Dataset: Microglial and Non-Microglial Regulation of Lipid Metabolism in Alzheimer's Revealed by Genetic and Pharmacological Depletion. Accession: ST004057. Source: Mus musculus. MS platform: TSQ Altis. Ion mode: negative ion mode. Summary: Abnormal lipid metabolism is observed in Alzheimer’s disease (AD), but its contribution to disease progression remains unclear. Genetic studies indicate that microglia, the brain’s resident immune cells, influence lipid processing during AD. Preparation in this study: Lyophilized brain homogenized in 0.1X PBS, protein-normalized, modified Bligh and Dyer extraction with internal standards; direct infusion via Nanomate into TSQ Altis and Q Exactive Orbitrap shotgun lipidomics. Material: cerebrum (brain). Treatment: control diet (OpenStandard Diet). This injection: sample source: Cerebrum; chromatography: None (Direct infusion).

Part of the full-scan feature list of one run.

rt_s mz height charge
34 669.1 6.0e4 -
34 613.2 5.2e4 -
34 653.6 4.6e4 -
34 667.4 4.5e4 -
34 876.9 4.4e4 -
34 632.4 4.2e4 -
34 646.5 4.0e4 -
34 904.1 3.9e4 -
34 903.3 3.9e4 -
34 951.8 3.8e4 -
34 990.7 3.4e4 -
34 929.0 3.3e4 -
34 914.6 2.8e4 -
34 992.9 2.8e4 -
34 786.5 6.1e4 -
34 841.0 6.0e4 1
34 983.3 5.7e4 -
34 628.1 4.9e4 -
34 866.6 4.8e4 -
34 961.4 4.2e4 -
34 922.6 4.2e4 -
34 982.3 4.2e4 -
34 987.6 3.9e4 -
34 963.4 3.7e4 -
34 930.3 3.6e4 -
34 846.2 3.6e4 -
34 854.9 3.4e4 -
34 985.6 3.4e4 -
34 959.8 3.0e4 -
34 616.9 3.0e4 -
34 965.0 2.6e4 -
35 781.2 6.4e4 -
35 812.5 5.8e4 1
35 754.6 5.8e4 -
35 880.5 5.4e4 -
35 753.2 5.4e4 -
35 653.9 5.3e4 -
35 745.8 5.0e4 -
35 877.5 4.9e4 -
35 733.3 4.9e4 -
35 703.0 4.7e4 -
35 736.2 4.4e4 -
35 981.1 4.2e4 -
35 619.2 4.1e4 -
35 668.3 3.9e4 -
35 910.5 3.8e4 -
35 927.4 3.5e4 -
35 912.3 3.4e4 -
35 968.8 2.8e4 -
36 788.5 9.5e4 1
36 776.3 6.3e4 -
36 737.9 6.1e4 -
36 695.4 5.8e4 -
36 858.8 5.3e4 -
36 614.7 5.2e4 -
36 649.1 5.2e4 -
36 779.4 5.2e4 -
36 604.1 5.0e4 -
36 671.8 4.7e4 -
36 870.8 4.1e4 -
36 719.3 4.1e4 -
36 855.8 3.7e4 -
36 883.1 3.2e4 -
36 800.0 2.4e4 -
37 864.1 6.7e4 -
37 839.4 6.3e4 -
37 787.5 5.2e4 -
37 852.1 4.8e4 1
37 652.2 4.7e4 -
37 724.7 4.6e4 -
37 718.5 4.4e4 -
37 741.6 4.3e4 -
37 873.3 4.0e4 -
37 937.7 3.1e4 -
38 730.7 6.5e4 -
38 724.2 6.5e4 -
38 717.9 5.8e4 -
38 807.7 5.5e4 -
38 706.1 5.2e4 -
38 939.8 5.1e4 -
38 697.3 5.0e4 -
38 740.7 4.9e4 -
38 758.3 4.8e4 -
38 722.3 4.7e4 -
38 854.1 4.3e4 -
38 969.3 4.2e4 -
38 919.5 3.6e4 -
38 973.0 3.5e4 -
38 947.3 2.8e4 -
38 982.6 2.6e4 -
38 768.3 8.8e4 -
38 727.5 6.4e4 -
38 630.8 6.1e4 -
38 622.3 5.7e4 -
38 838.9 5.2e4 -
38 669.7 5.2e4 -
38 823.7 4.9e4 -
38 893.6 4.8e4 -
38 819.6 4.6e4 -
38 631.5 4.4e4 -
38 928.6 4.1e4 -
38 948.8 3.9e4 -
38 799.1 3.8e4 -
38 991.5 3.8e4 -
38 771.2 3.0e4 -
39 684.7 7.0e4 -
39 711.1 5.9e4 -
39 739.7 5.7e4 -
39 615.7 5.3e4 -
39 899.6 4.0e4 -
39 960.5 4.0e4 -
39 903.7 3.8e4 -
39 920.1 3.1e4 -
40 854.5 9.4e4 1
40 670.5 6.3e4 -
40 760.6 6.1e4 -
40 651.3 5.6e4 -
40 690.3 5.4e4 -
40 827.7 5.3e4 -
40 913.3 4.2e4 -
40 881.7 3.9e4 -
40 848.0 3.8e4 -
40 950.3 3.8e4 -
40 990.6 3.0e4 -
41 609.8 6.9e4 -
41 650.3 5.7e4 -
41 611.9 5.5e4 -
41 691.3 5.1e4 -
41 714.4 5.1e4 -
41 641.7 4.7e4 -
41 640.3 4.5e4 -
41 978.3 4.0e4 -
41 785.2 3.6e4 -
42 790.3 8.7e4 -
42 780.1 7.9e4 -
42 683.3 6.9e4 -
42 701.6 6.9e4 -
42 719.6 6.6e4 -
42 637.9 6.3e4 -
42 634.3 6.2e4 -
42 936.7 6.2e4 1
42 826.2 5.0e4 -
42 707.5 5.0e4 -
42 812.3 4.8e4 -
42 987.0 4.3e4 1
42 976.3 4.2e4 -
42 973.5 3.9e4 -
42 842.3 3.4e4 -
42 813.4 8.1e4 1
42 746.7 7.8e4 -
42 722.5 7.2e4 -
42 782.6 6.6e4 -
42 674.5 6.2e4 -
42 702.6 6.0e4 -
42 715.5 6.0e4 -
42 752.3 5.9e4 -
42 891.1 5.5e4 -
42 757.4 5.2e4 -
42 711.8 5.2e4 -
42 639.3 4.9e4 -
42 804.0 4.8e4 -
42 784.9 4.5e4 -
42 869.6 4.1e4 -
42 918.1 3.9e4 -
42 801.4 3.7e4 -
42 763.2 3.5e4 -
42 956.0 2.7e4 -
43 761.9 8.0e4 -
43 746.2 7.1e4 -
43 832.2 6.6e4 -
43 736.6 6.6e4 -
43 698.6 6.6e4 -
43 915.8 6.4e4 -
43 799.7 6.4e4 -
43 778.7 6.2e4 -
43 694.6 6.2e4 -
43 669.9 6.2e4 -
43 780.6 6.1e4 -
43 817.0 5.7e4 -
43 743.5 5.6e4 -
43 676.3 5.5e4 -
43 761.1 5.5e4 -
43 781.6 5.4e4 -
43 857.3 5.4e4 -
43 958.1 5.4e4 -
43 881.5 5.3e4 -
43 935.9 5.1e4 -
43 846.2 4.9e4 -
43 867.0 4.8e4 -
43 922.9 4.7e4 -
43 738.7 4.6e4 -
43 793.5 4.5e4 -
43 980.9 4.3e4 -
43 979.4 4.1e4 -
43 901.8 3.5e4 -
44 773.8 7.7e4 -
44 619.5 7.7e4 1
44 758.4 6.4e4 -
44 645.5 6.3e4 -
44 612.2 6.3e4 -
